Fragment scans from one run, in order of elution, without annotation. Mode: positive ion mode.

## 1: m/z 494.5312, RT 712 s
strong (>30%): 158.9644 226.9526 362.9267
medium (5-30%): 44.9852 243.2882 265.7865 270.3139 288.9309 294.9398 326.8824 428.7332 447.7859 450.1957 453.2269 453.3338 454.3375 455.3565 471.7928

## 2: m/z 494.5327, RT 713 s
strong (>30%): 158.9655 184.8907 226.9544 362.9286 439.4324 453.3373 454.3334 465.7782 489.8094 492.4367
medium (5-30%): 140.1417 326.3795 357.1463 363.7931 381.2939 385.6708 424.8925 439.5117

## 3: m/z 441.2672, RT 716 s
strong (>30%): 438.5043 439.5113
medium (5-30%): 119.0147 155.0490 158.9594 195.2518 226.9550 242.2845 247.9149 304.2351 307.8457 308.9397 323.3275 389.1857 392.0218 400.2772 439.2846 439.3405

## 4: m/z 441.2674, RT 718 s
strong (>30%): 438.5070 439.5091
medium (5-30%): 158.9674 181.1731 214.2598 222.9165 226.9585 255.9196 306.8984 362.9290 372.1858 390.3056 405.3984 423.2798 438.2557 438.3702 439.1894 439.3511

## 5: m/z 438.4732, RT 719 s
strong (>30%): 107.9660 253.9980 296.0883 305.1777 325.1203 329.1160 329.2424 332.3083 362.0128 362.1681 369.0523 371.1665 372.2057 379.2735 380.2470 406.2210 421.3949 435.3963

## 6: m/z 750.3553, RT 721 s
strong (>30%): 709.3813 710.3763 711.3795
medium (5-30%): 158.9618 225.1041 226.9498 362.9201 367.1850 378.1851 447.8853 548.4677 653.3297 685.4376 693.3482 709.7513 712.3773 746.8478 747.8520

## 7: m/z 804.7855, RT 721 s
strong (>30%): 146.1174 226.9501 498.8937 634.8763
medium (5-30%): 88.9539 147.1246 158.9622 200.9479 362.9295 430.9117 665.4739 702.8486 723.6525 791.6434 801.5540 801.5954 802.6227 802.7250

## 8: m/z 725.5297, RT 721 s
strong (>30%): 685.4326 686.4362
medium (5-30%): 158.9656 226.9528 687.4367 688.4542 721.4854
weak (<5%): 343.4036 362.9353 392.3142 399.0167 460.3161 483.2304 592.8149 657.2589 685.3251 685.7368 705.4605

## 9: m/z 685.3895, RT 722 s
strong (>30%): 226.9510 362.9221 498.9110 683.5269
medium (5-30%): 192.1144 352.8423 418.6814 442.0864 447.9013 495.4600 498.2638 568.4979 613.7338 618.4248 650.2349 683.4803 683.4910 683.5936

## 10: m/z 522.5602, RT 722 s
strong (>30%): 135.1300 144.9798 184.8871 226.9488 252.9581 275.9851 320.8489 330.8435 340.3595 362.9252 385.1755 388.8599 422.2442 456.8414 489.2948 520.4814 520.5701 520.8246

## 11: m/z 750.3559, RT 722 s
strong (>30%): 709.3770 710.3810 711.3751 712.3779
medium (5-30%): 160.9716 226.9501 246.9700 396.2417 685.4442 693.3286 695.3640 696.3413 708.9706 709.1773 746.4974 746.8436 747.5170 747.8422

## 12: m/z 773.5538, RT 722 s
strong (>30%): 158.9637 226.9494 362.9236 430.9128 498.9006
medium (5-30%): 109.0858 200.9955 294.9357 362.9669 431.9139 521.3174 566.8837 634.8649 685.4384 712.8286 737.6006 770.4998 770.5792

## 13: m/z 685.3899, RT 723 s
strong (>30%): 158.9632 226.9492 362.9249 550.9907 664.4609 682.4933 683.2615 683.4678 683.5418
medium (5-30%): 243.9390 290.1278 465.2042 477.9366 642.5077 649.4023 670.0509 677.1053 682.4316

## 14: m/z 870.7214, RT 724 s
strong (>30%): 226.9508
medium (5-30%): 158.9625 227.9571 301.1777 362.9242 410.8460 430.9168 430.9793 432.9276 475.2644 485.2349 498.9014 566.8839 601.2001 664.4404 702.8619 867.4785 868.5745

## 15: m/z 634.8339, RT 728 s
strong (>30%): 158.9639 226.9478 362.9243 430.9091
medium (5-30%): 47.9847 160.9658 226.9848 227.9507 265.9655 288.9313 324.3650 343.8256 352.3250 436.4863 452.8918 465.2411 498.8936 518.3044

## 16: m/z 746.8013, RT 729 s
strong (>30%): 709.3779 710.3794
medium (5-30%): 226.9509 693.3448 711.3776
weak (<5%): 154.0208 213.1551 355.3482 430.9087 446.8787 447.8974 467.3108 521.2319 547.7867 655.2900 694.3316 709.5586 743.4234

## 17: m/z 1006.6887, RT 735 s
strong (>30%): 226.9509
medium (5-30%): 158.9637 225.1011 242.9304 290.9496 294.9373 313.0436 347.2388 362.9273 397.1065 430.9162 566.8728 634.8786 702.8580 704.0043 796.8090 838.8362 940.8181

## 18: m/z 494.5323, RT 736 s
strong (>30%): 226.9491 362.9218
medium (5-30%): 90.9778 158.9615 188.8818 226.8127 242.2874 270.1450 292.0986 361.8414 363.0212 381.2612 474.2949 489.7999 491.0942 491.4383 491.9370 492.4359

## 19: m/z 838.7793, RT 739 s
strong (>30%): 158.9174 226.8859 566.7169 702.6539
medium (5-30%): 177.0884 243.8659 249.0330 294.8509 320.7744 362.8167 430.7830 498.7555 634.6852 635.7334 701.1740 703.6787 726.5720 770.6348

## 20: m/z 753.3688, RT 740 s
strong (>30%): 685.2340 686.2390 709.1751 710.1672 711.1731
medium (5-30%): 158.9143 174.0968 226.8852 356.1509 404.8971 419.2112 500.3391 661.5803 687.2388 712.1754 749.3187 750.3708 751.3577

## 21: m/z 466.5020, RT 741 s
strong (>30%): 466.5056
medium (5-30%): 132.9733 226.9404 298.2892 320.8471 328.8462 352.8247 362.9061 373.6930 378.7190 397.2486 454.8556 463.4873 464.5079
weak (<5%): 203.8481

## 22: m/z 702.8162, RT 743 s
strong (>30%): 159.0013 227.0043 431.0132
medium (5-30%): 90.9943 111.8439 160.0119 256.3222 273.0005 320.9542 363.0066 432.0197 499.0133 517.0359 551.4642 567.0165 569.5330 634.5836 700.6490

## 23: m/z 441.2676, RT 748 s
strong (>30%): 315.1598 371.1681 438.5079 439.5094
medium (5-30%): 64.0135 158.9638 178.9860 226.9559 278.1484 304.1941 305.1355 314.9373 322.1160 330.3481 350.1748 372.1749 439.2256 439.4665

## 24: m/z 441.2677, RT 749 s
strong (>30%): 438.3694 439.3802
medium (5-30%): 158.9265 181.9067 226.8856 278.8211 284.0456 301.7119 306.7971 311.1906 315.0557 372.0619 375.2238 388.7896 411.1017 438.0504 439.0276 439.1227

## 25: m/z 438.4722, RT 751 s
strong (>30%): 124.0744 146.0692 176.0998 193.0245 197.9240 226.8847 232.8298 235.0700 261.1112 261.2462 270.8995 285.8491 305.0737 342.2927 368.8822 369.1116 371.0484 390.3995

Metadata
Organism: Cyanobacteria
Instrument: maXis
Preparation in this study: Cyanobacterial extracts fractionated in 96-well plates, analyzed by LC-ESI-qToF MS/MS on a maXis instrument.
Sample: method: LC-ESI-qToF MS/MS, maXis
Data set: Cyanobacteria
Repository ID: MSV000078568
